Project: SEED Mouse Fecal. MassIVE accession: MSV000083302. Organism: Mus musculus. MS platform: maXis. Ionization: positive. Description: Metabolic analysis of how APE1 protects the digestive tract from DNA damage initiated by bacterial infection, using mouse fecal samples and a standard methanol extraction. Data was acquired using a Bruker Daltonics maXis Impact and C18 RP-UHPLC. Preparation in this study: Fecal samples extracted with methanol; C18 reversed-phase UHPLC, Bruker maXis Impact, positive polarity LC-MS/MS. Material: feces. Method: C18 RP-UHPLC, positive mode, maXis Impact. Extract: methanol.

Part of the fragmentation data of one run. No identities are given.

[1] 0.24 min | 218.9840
strong (>30%): 129.0031 101.0087 147.0137 119.0191 143.0196
medium (5-30%): 131.0019 82.9981 113.0080 161.0291 84.9606 162.9942 111.0044 149.0121 84.0812 130.0047 182.9630 156.1028 98.9760

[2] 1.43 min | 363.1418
strong (>30%): 304.0951 260.1020 278.1132
medium (5-30%): 86.0356 305.0936 261.1033 146.0585 167.1077 306.0980 150.0545 176.0703 215.1373 231.0734 120.0813 279.1172
weak (<5%): 276.0997 232.1071 141.0660

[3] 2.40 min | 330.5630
strong (>30%): 162.0560
medium (5-30%): 282.0302 264.0194 246.0093 202.0191 163.0598 220.0301 238.0410 208.0614 268.1930 84.0815 144.0452 256.0508
weak (<5%): 174.0238 210.0456 192.0338 184.0083 130.0876

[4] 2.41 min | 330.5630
strong (>30%): 162.0564
medium (5-30%): 282.0306 246.0091 264.0201 202.0191 163.0593 220.0300 238.0414 144.0452 84.0822 268.1928 208.0622 256.0515
weak (<5%): 236.0248 190.0515 174.0246 206.0145 210.0451

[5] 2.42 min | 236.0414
strong (>30%): 162.0560 144.0464
medium (5-30%): 134.0613 202.0187 190.0522 163.0596 146.0621 184.0085 116.0509 220.0286 206.0143 107.0495 148.0393 210.0469 145.0504
weak (<5%): 208.0614 218.0129 121.0638

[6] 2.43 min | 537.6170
strong (>30%): 162.0564 453.0632 208.0621 282.0306 190.0514
medium (5-30%): 264.0205 454.0672 246.0098 471.0738 163.0602 209.0649
weak (<5%): 300.0410 236.0409 191.0547 283.0358 472.0783 455.0656 247.0135

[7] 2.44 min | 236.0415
strong (>30%): 162.0563
medium (5-30%): 144.0451 134.0616 116.0513 163.0590 174.0268 202.0188 219.9716 231.9693 146.0609 206.0154 220.0292 148.0413 200.0038 192.0331
weak (<5%): 107.0510 224.0273 135.0669

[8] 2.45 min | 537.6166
strong (>30%): 162.0564 453.0636 208.0627
medium (5-30%): 282.0303 264.0215 190.0517 246.0100 471.0731 454.0660 163.0590 209.0657
weak (<5%): 283.0343 191.0544 265.0241 332.0998 300.0421 472.0769 147.1131

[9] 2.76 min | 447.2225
strong (>30%): 177.0576 145.0306
medium (5-30%): 178.0618 311.0952 175.0425 86.0982 146.0344 129.1052
weak (<5%): 117.0355 251.1471 149.0643 201.0572 216.1028 130.0888 173.0984 70.0677 165.0579 110.0725

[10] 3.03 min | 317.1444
strong (>30%): 175.0788 123.0464 149.0628
medium (5-30%): 163.0779 137.0626 176.0831 161.0627 160.0555 129.0731 121.0675 120.0490 130.0882 299.1359 84.0822 189.0934
weak (<5%): 114.0576 86.0973 147.0824

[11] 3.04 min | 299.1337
strong (>30%): 159.0948 123.0467 186.1072 175.0800 110.0741
medium (5-30%): 149.0630 132.0833 257.1062 84.0834 137.0623 299.1378 156.0788 140.0725 184.0905 160.0962 214.0999 170.0635 171.0815

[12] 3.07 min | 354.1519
strong (>30%): 152.0737 150.0582 130.0678 163.0895 225.0903 249.1074 281.1340 134.0636 275.1241
medium (5-30%): 279.1188 207.0807 267.1178 263.1230 120.0831 293.1341 122.0623 159.0944 136.0779

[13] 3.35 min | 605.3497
strong (>30%): 244.1335 313.1819 187.1476 236.1176 331.1938 215.1430 295.1695 229.1589 323.1653 349.2046
medium (5-30%): 341.1799 377.1988 245.1350 279.1374 147.0791 265.1589 297.1493 86.0979

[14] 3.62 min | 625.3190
strong (>30%): 622.0390
medium (5-30%): 623.0416 540.0143
weak (<5%): 263.1438 222.1018 477.9985 558.0280 393.9785 476.0012 455.9960 281.1548 541.0188 335.1867 116.0729 413.9823 363.1822

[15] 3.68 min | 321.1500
strong (>30%): 162.0577
medium (5-30%): 163.0608 144.0462 190.0502 93.0734 278.1683
weak (<5%): 180.1063 134.0625 164.0703 146.0626 86.0984 123.0824 121.1027 173.0961 275.1383 179.0733 119.0865 110.0724

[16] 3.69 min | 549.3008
strong (>30%): 146.0838 259.1697 263.1434 287.1652
medium (5-30%): 116.0730 120.0829 239.1795 100.0777 260.1729 264.1472 147.0868 288.1673
weak (<5%): 267.1755 241.1582 86.0980 434.2359 213.1629 173.0956

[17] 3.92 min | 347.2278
strong (>30%): 273.1724 345.1936
medium (5-30%): 274.1738 228.0507
weak (<5%): 121.1037 133.1036 119.0868 275.1762 145.1032 107.0872 143.0896 105.0724 169.1018 171.1174 97.0673 161.1350 147.1190 135.1191

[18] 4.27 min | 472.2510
strong (>30%): 180.1050
medium (5-30%): 347.1647 351.1904 303.1737 181.1089 333.1761 369.1998 168.0693
weak (<5%): 124.0776 405.2498 433.1616 451.1732 348.1679 271.1277 352.1946 131.0725 211.0675 287.1248

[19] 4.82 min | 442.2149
strong (>30%): 137.0614 177.0565 308.0717 351.0911
medium (5-30%): 145.0309 325.1110 439.1922 138.0648 250.1460 352.0968 422.1655 309.0760 247.1250 117.0346 149.0630 267.1752 179.0712 319.0648

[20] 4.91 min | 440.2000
strong (>30%): 177.0567 145.0300
medium (5-30%): 325.1107 117.0349 307.0999 351.0887 293.0857 178.0606 146.0326 142.0291 133.1015 149.0613 147.1173 265.0903 326.1167 308.0781
weak (<5%): 149.0993 107.0856

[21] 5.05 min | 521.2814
strong (>30%): 519.3194 447.2986 215.1210
medium (5-30%): 328.2053 197.1305 197.1115 227.1565 200.1453 448.3013 199.0893 169.1342 171.0940 279.1718 144.0827 284.1783 356.1999 130.0663 329.2110

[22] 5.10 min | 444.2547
strong (>30%): 138.0930 251.1782
medium (5-30%): 207.1521 122.0617 444.2537 140.1086 139.0961 252.1818 279.1735 235.1457 124.0770
weak (<5%): 120.0823 94.0667 208.1546 233.1682 400.2296 253.1909 429.2373

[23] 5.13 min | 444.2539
strong (>30%): 138.0925 251.1786
medium (5-30%): 122.0619 207.1527 444.2514 139.0970 140.1095 336.1982 252.1814 279.1730 317.1860 133.1020 235.1427 354.2084 159.1187 335.1956 137.0627 137.0976

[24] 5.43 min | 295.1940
strong (>30%): 123.0454
medium (5-30%): 124.0482 163.0766 166.0882 137.0612 180.1032 107.0873 91.0558
weak (<5%): 95.0869 121.1020 133.1019 135.0835 249.1863 131.0743 275.2031 163.1152 149.0614 81.0718

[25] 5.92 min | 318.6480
strong (>30%): 246.0099 282.0309 264.0216 202.0186
medium (5-30%): 147.1174 238.0424 220.0283 159.1189 105.0704 149.0974 265.0222 239.1819 256.0488 300.0383 133.1027 210.0485 119.0869 131.0869

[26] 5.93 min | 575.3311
strong (>30%): 271.1833 299.1783
medium (5-30%): 319.1867 272.1859 162.0568 300.1821 355.2671 172.1175 229.1565 158.0972 116.0716 412.2595 190.0518 335.2196 206.1004 208.0623 320.1901 124.1131

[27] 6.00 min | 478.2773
strong (>30%): 271.1828 158.0982
medium (5-30%): 272.1853 124.1126 184.0749 172.1177 206.1027 151.0766 299.1756 319.1861 149.0974 283.2021 159.1016
weak (<5%): 104.1071 105.0716 189.1281 91.0540 121.1010

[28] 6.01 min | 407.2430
strong (>30%): 407.2424
medium (5-30%): 123.0819 147.1189 115.0778 93.0707 161.1335 369.2828 157.1025 405.2577 109.1034 135.1207 183.1179 187.1505 184.0765 159.1135 145.1064 175.1119 119.0855

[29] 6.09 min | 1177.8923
strong (>30%): 357.2818
medium (5-30%): 358.2850 375.2921 785.5971 786.6005 339.2709 376.2956
weak (<5%): 359.2881 767.5858 393.3027 787.6038

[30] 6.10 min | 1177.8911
strong (>30%): 357.2815
medium (5-30%): 358.2848 375.2918 785.5959 786.5999 339.2708
weak (<5%): 376.2958 359.2878 767.5872

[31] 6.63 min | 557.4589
strong (>30%): 557.4606
medium (5-30%): 123.0435 181.0845 539.4511 121.1031 521.4343 184.0754 317.2520 197.1322 104.1071 215.1804 95.0862 496.3389 123.1177 147.1180 159.1149 165.0907 555.3073

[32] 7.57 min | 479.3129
strong (>30%): 479.3116
medium (5-30%): 123.0808 123.0414 187.0335 237.1094 177.0880 165.0917 207.1008 123.1160 327.1918 99.0447 195.1004 255.1173 209.0752 97.0640 193.0816 477.3529 183.0642

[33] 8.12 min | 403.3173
strong (>30%): 403.3169
medium (5-30%): 123.0419 97.0647 401.3005 221.0787 219.0983 197.0782 121.1015 277.1422 183.0630 181.0837 255.1185 203.0748 123.0807 347.2514 179.0709 99.0449 271.1164

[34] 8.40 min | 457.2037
strong (>30%): 455.3340 123.0414
medium (5-30%): 197.0772 209.0785 255.1208 137.0575 123.0779 193.0827 267.1177 181.0811 195.0984 457.2024 183.0613 111.0795 253.1011 139.0730 237.1435 151.0744

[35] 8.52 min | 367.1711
strong (>30%): 251.0809 252.0865
medium (5-30%): 253.0939 209.0764 123.0790 237.1075 179.0670 123.0416 193.0845 365.2184 183.0624 195.0989 221.1163 365.1924 235.0894 109.0644 293.1329 109.0997

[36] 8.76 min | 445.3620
strong (>30%): 445.3618
medium (5-30%): 123.0414 443.3446 255.1166 181.0832 197.0776 123.0798 137.0567 179.1069 443.2224
weak (<5%): 195.0972 183.0617 223.0950 165.0865 389.2977 99.0454 221.1146 111.0798

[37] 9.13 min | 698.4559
strong (>30%): 698.4538
medium (5-30%): 123.0414 197.0784 117.0897 325.1610 255.1183 237.1101 209.0743 369.1897 311.1434 181.0823 251.1289 211.0920 409.2107
weak (<5%): 89.0601 381.1813 271.1140 221.1138

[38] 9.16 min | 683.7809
strong (>30%): 683.7774
medium (5-30%): 123.0409 197.0788 181.0813 329.1562 255.1210 193.0832 195.0983 237.1114 137.0569 133.0854
weak (<5%): 209.0768 163.0719 177.0876 367.1710 117.0910 89.0597 271.1114

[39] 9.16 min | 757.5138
strong (>30%): 757.5131
weak (<5%): 123.0410 117.0910 389.2520 563.3674 175.1322 447.2877 197.0766 505.3270 195.0983 137.0555 133.0852 181.0820 621.4136 237.1071 89.0597 223.0919 679.4525

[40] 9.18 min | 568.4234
strong (>30%): 145.1005 119.0851 159.1160 476.3627 197.1304 157.1009 133.1009 209.1308 121.0997 185.1317 183.1165 173.1319 171.1154 175.1466 568.4249 187.1472 135.1159 131.0858

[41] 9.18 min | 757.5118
strong (>30%): 757.5121
weak (<5%): 197.0770 175.1322 505.3282 133.0853 123.0401 137.0567 117.0897 181.0830 563.3730 447.2874 389.2463 89.0596 755.3622 621.4103 99.0803 209.0782 237.1084

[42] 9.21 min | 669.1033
strong (>30%): 669.1003
medium (5-30%): 117.0900 181.0822 237.1077 329.1546 195.0979 123.0409 255.1178 209.0760 137.0565 133.0847 197.0779 253.1038 157.1221 341.1587 193.0824 251.1240
weak (<5%): 271.1129

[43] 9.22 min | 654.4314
strong (>30%): 654.4260
medium (5-30%): 329.1511 181.0821 123.0406 237.1086 193.0823 255.1201 137.0560
weak (<5%): 295.1493 221.1139 175.1325 323.1428 197.0772 209.0767 117.0899 195.0953 267.1146 251.1228

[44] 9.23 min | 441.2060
strong (>30%): 123.0405 193.0817
medium (5-30%): 137.0562 255.1198 123.0806 197.0772 267.1202 109.1002 121.0611 181.0833 183.0612 209.0772 251.1247 439.2249 223.0920 235.1295 179.0676 283.1093

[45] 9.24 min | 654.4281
strong (>30%): 654.4245
medium (5-30%): 123.0412 181.0819 209.0770 329.1546 123.0794 193.0818 237.1089 295.1489 211.0910 137.0565 251.1231 407.2290 255.1211
weak (<5%): 313.1612 369.1838 337.1580 311.1415

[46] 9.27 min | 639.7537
strong (>30%): 639.7477
medium (5-30%): 123.0400 181.0822 195.0966 209.0763 175.1308 137.0569 197.0765 123.0791 193.0807 295.1506 223.0918 447.2897 235.1264 351.1771
weak (<5%): 363.1999 211.0906 179.0674

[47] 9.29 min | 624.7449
strong (>30%): 622.0190
medium (5-30%): 623.0222 539.9973
weak (<5%): 477.9806 558.0100 624.7368 393.9654 475.9871

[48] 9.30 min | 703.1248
strong (>30%): 703.1188
medium (5-30%): 123.0403 197.0757 181.0801 329.1537 133.0840 137.0566
weak (<5%): 209.0763 117.0890 89.0583 701.5133 387.1942 253.1010 397.1771 271.1124 309.1573 211.0914 385.1791

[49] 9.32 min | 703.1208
strong (>30%): 703.1175
medium (5-30%): 123.0399
weak (<5%): 197.0746 181.0797 195.0959 255.1174 137.0552 237.1068 133.0858 701.5129 211.0901 177.1083 329.1529 89.0583 209.0745 117.0870 223.0888 385.1767

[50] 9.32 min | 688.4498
strong (>30%): 688.4410
medium (5-30%): 123.0392 329.1523 181.0806 685.4254 251.1205
weak (<5%): 255.1182 209.0740 175.1309 385.1750 197.0756 369.1820 237.1058 137.0555 387.1949 271.1118 133.0833 117.0888

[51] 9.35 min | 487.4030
strong (>30%): 487.4024
medium (5-30%): 485.3891 209.0746 123.0399 181.0804 195.0952
weak (<5%): 137.0544 179.0636 197.0758 193.0807 255.1170 121.0608 485.2602 269.1320 109.0984 237.1053 211.0906 353.1876

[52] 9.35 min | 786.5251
strong (>30%): 786.5242
weak (<5%): 783.8588 447.2834 117.0894 784.1945 505.3262 783.5272 123.0403 563.3629 133.0844 389.2453 784.5226 679.4459 175.1296 737.4864 237.1054 621.4042 197.0756

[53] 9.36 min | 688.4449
strong (>30%): 688.4412
medium (5-30%): 123.0391 137.0553 255.1154 181.0802 329.1525
weak (<5%): 685.4190 123.0791 133.0839 311.1434 117.0896 253.1006 193.0782 209.0742 195.0945 197.0762 237.1063 87.0413

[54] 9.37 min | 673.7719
strong (>30%): 673.7646
medium (5-30%): 329.1516 181.0804 197.0746 671.5061 123.0386 255.1142
weak (<5%): 137.0554 117.0895 195.0950 313.1569 209.0748 223.0893 237.1040 133.0833 175.1304 251.1185 177.1080

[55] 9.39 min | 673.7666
strong (>30%): 673.7641
medium (5-30%): 123.0395 197.0732
weak (<5%): 195.0960 329.1502 209.0766 137.0558 117.0888 447.2810 181.0792 133.0835 255.1160 671.5265 433.2647 251.1196 369.1799 211.0892 179.1026

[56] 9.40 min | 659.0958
strong (>30%): 659.0887
medium (5-30%): 123.0393 657.4856 117.0887 329.1499 193.0790
weak (<5%): 181.0788 209.0760 137.0546 255.1138 175.1282 133.0828 295.1461 389.2392 183.0591 267.1171 197.0742 195.0948

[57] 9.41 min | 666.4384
strong (>30%): 359.0211 193.0790 123.0372 137.0549 255.1151 341.0112 237.1044 181.0812 117.0881 175.1292 389.2374 329.1489 115.0734 197.0741 621.4038 349.1780 447.2793 209.0731

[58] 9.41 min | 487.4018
strong (>30%): 487.4017
medium (5-30%): 123.0384 209.0750 485.3851 137.0536 255.1131 181.0798 121.0607 195.0935 179.0646 295.1456
weak (<5%): 239.0826 139.0710 124.0435 121.0972 165.0482 123.0782 235.1247

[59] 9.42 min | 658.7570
strong (>30%): 658.7513
medium (5-30%): 123.0383 133.0835 137.0544 209.0723 197.0738 117.0890 237.1033 181.0766 329.1490
weak (<5%): 255.1134 195.0950 341.1464 115.0718 157.1164 267.1113 447.2806 179.0643

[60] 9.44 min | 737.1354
strong (>30%): 737.1322
weak (<5%): 123.0394 181.0788 89.0569 133.0827 99.0776 117.0889 137.0551 211.0912 177.1073 255.1156 197.0725 329.1497 267.1136 147.0984 237.1027 213.1053 381.1790

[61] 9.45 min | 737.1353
strong (>30%): 737.1316
medium (5-30%): 123.0386
weak (<5%): 133.0837 197.0727 195.0934 177.1084 237.1033 329.1475 209.0733 267.1112 735.5058 255.1125 175.1284 179.0639 147.0984 233.1683 117.0882 137.0545

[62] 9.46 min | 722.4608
strong (>30%): 722.4565
medium (5-30%): 123.0384
weak (<5%): 89.0568 133.0817 329.1487 137.0535 197.0746 117.0893 403.1853 181.0792 255.1130 251.1203 115.0716 175.1292 177.1102 209.0745 341.1502 195.0924

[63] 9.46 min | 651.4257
strong (>30%): 123.0382 117.0878 329.1487 137.0530 447.2796 209.0737 181.0782 237.1038 454.2707 193.0780 197.0742 295.1439 649.3224 425.2512 123.0763 563.3618 505.3163 649.9006

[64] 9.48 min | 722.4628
strong (>30%): 722.4597
medium (5-30%): 123.0391
weak (<5%): 117.0879 133.0836 89.0581 197.0728 195.0966 255.1145 137.0524 329.1483 177.1109 719.4482 175.1285 87.0424 179.0649 253.0997 209.0732 211.0887

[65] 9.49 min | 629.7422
strong (>30%): 629.7370
medium (5-30%): 123.0401 628.1401 329.1478 255.1154
weak (<5%): 197.0748 209.0733 181.0792 237.1039 627.8907 627.4908 195.0941 183.0590 505.3220 447.2878 137.0541 313.1530 295.1449

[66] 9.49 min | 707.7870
strong (>30%): 707.7844
medium (5-30%): 123.0383
weak (<5%): 197.0730 117.0884 255.1137 137.0543 181.0792 133.0825 157.1208 329.1505 211.0895 195.0941 209.0737 115.0742 223.0888 99.0778 177.1063 123.0779

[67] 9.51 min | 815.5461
strong (>30%): 815.5449
weak (<5%): 389.2468 447.2855 505.3243 117.0889 175.1296 679.4485 563.3701 621.4066 737.4886 186.1206 123.0406 233.1719 133.0846 157.1204 99.0786 795.5194 564.3730

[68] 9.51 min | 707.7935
strong (>30%): 707.7900
weak (<5%): 117.0894 133.0834 123.0397 403.1851 195.0964 255.1174 329.1529 197.0761 181.0817 209.0768 115.0743 137.0553 175.1297 237.1046 99.0789 505.3138 271.1098

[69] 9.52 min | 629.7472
strong (>30%): 629.7432
medium (5-30%): 123.0407 197.0760 137.0556 329.1526 181.0816 627.4855 195.0973 628.1417 447.2873 237.1078
weak (<5%): 313.1562 209.0744 255.1166 207.0978 311.1430 389.2446 165.0497

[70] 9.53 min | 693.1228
strong (>30%): 693.1193
medium (5-30%): 123.0411
weak (<5%): 329.1544 197.0771 117.0909 195.0990 133.0844 193.0799 237.1071 89.0604 385.1807 157.1207 389.2489 99.0793 691.5302 209.0746 115.0747 99.0439

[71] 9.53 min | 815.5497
strong (>30%): 815.5496
weak (<5%): 447.2878 563.3718 389.2478 175.1317 621.4113 679.4494 133.0856 117.0901 505.3287 186.1224 233.1724 737.4953 197.0791 795.5405 123.0399 181.0824 137.0562

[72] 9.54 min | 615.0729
strong (>30%): 615.0722
medium (5-30%): 123.0399 329.1529 255.1169 311.1443 197.0767 237.1098 223.0916 209.0752 313.1603 181.0813 613.5080 137.0560 295.1481
weak (<5%): 193.0829 613.3188 505.3350 179.1025

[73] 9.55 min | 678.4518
strong (>30%): 678.4435
medium (5-30%): 123.0413 675.6772 675.9262
weak (<5%): 675.4216 181.0823 117.0900 197.0775 255.1190 211.0928 329.1551 447.2889 99.0798 195.0980 323.1416 115.0745 153.0510 675.5156

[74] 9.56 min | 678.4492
strong (>30%): 678.4443
weak (<5%): 675.6758 675.9290 123.0405 675.4302 329.1549 197.0756 181.0829 117.0891 211.0914 209.0788 175.1317 237.1094 133.0845 389.2453 255.1214 137.0575 447.2874
